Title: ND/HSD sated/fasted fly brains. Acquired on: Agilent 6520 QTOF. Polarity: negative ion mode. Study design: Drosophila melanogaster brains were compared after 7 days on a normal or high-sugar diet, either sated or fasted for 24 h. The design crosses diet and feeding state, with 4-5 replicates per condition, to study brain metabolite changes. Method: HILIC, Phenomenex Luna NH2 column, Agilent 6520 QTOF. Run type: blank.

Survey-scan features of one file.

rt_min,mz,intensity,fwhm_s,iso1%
24.40,319.888,8.6e2,53,-
24.40,340.893,8.5e2,24,-
24.40,320.887,6.5e2,18,-
24.40,544.850,6.4e2,11,-
24.42,270.929,1.3e3,30,-
24.44,742.757,7.6e2,86,-
24.44,296.883,7.1e2,19,-
24.45,330.847,1.1e3,10,-
24.45,595.800,1.0e3,30,-
24.45,613.785,8.6e2,101,-
24.45,211.916,6.9e2,17,-
24.45,812.743,6.1e2,8,-
24.45,171.137,5.9e2,9,-
24.47,134.973,9.6e2,55,-
24.47,778.775,9.3e2,18,-
24.47,295.891,7.1e2,12,-
24.47,672.759,6.3e2,11,-
24.47,806.763,5.4e2,46,-
24.49,701.797,1.0e3,219,-
24.49,492.803,7.4e2,27,-
24.49,434.969,6.4e2,10,-
24.50,684.788,8.4e2,88,-
24.50,521.841,6.6e2,27,-
24.50,345.007,5.5e2,21,-
24.52,761.766,1.1e3,133,-
24.52,382.903,6.8e2,22,-
24.52,116.997,6.4e2,19,-
24.52,562.827,6.1e2,13,-
24.54,516.799,1.0e3,12,-
24.54,484.882,7.0e2,24,-
24.55,452.824,7.7e2,13,-
24.55,543.847,6.7e2,90,-
24.55,733.765,6.5e2,23,-
24.55,582.811,6.1e2,57,-
24.57,392.853,8.5e2,29,-
24.57,408.821,8.2e2,6,-
24.57,863.734,7.3e2,14,-
24.57,604.811,7.3e2,58,-
24.57,562.837,7.0e2,7,-
24.57,296.882,6.0e2,13,-
24.59,275.880,1.3e3,23,-
24.59,390.861,1.0e3,13,-
24.59,837.747,8.2e2,37,-
24.59,175.955,7.5e2,76,-
24.59,598.820,7.4e2,28,-
24.59,366.890,7.3e2,6,-
24.59,350.855,7.3e2,35,-
24.59,521.851,6.0e2,15,-
24.59,417.871,5.9e2,16,-
24.60,343.992,8.4e2,11,-
24.60,329.028,6.5e2,6,-
24.60,664.780,6.1e2,69,-
24.60,228.916,5.5e2,15,-
24.62,544.845,9.8e2,95,-
24.62,690.771,5.9e2,7,-
24.64,255.234,1.0e3,59,-
24.64,492.801,8.2e2,89,-
24.64,356.844,8.0e2,10,-
24.65,595.790,1.2e3,6,-
24.65,168.963,1.1e3,55,-
24.65,432.834,8.9e2,9,-
24.65,559.810,7.8e2,27,-
24.65,491.803,7.8e2,88,-
24.65,392.862,7.4e2,5,-
24.65,984.001,7.0e2,17,-
24.65,698.759,6.6e2,18,-
24.67,942.716,7.2e2,166,-
24.67,197.038,6.3e2,44,-
24.67,330.994,5.9e2,13,-
24.67,958.972,5.9e2,40,-
24.69,330.848,1.2e3,23,-
24.69,581.813,1.0e3,358,-
24.69,171.140,7.4e2,21,-
24.69,175.959,6.5e2,13,-
24.69,452.831,6.3e2,5,-
24.69,211.917,6.0e2,21,-
24.69,942.725,5.9e2,9,-
24.70,593.783,7.2e2,20,-
24.72,348.860,9.3e2,10,-
24.72,287.914,6.7e2,5,-
24.72,778.771,6.0e2,20,-
24.72,725.791,5.6e2,30,-
24.72,805.764,5.5e2,63,-
24.74,374.857,1.1e3,9,-
24.74,621.826,1.1e3,65,-
24.74,354.958,7.4e2,22,-
24.74,390.811,6.2e2,6,-
24.75,690.760,6.7e2,14,-
24.75,350.908,5.7e2,22,-
24.75,654.749,5.5e2,27,-
24.77,502.838,1.3e3,38,-
24.77,581.807,8.7e2,12,-
24.77,400.864,6.6e2,7,-
24.77,648.811,6.1e2,52,-
24.79,839.742,7.4e2,59,-
24.79,708.777,7.1e2,51,-
24.79,675.798,6.1e2,15,-
24.80,152.931,5.9e2,26,-
24.82,174.060,6.2e2,16,-
24.82,576.821,5.6e2,42,-
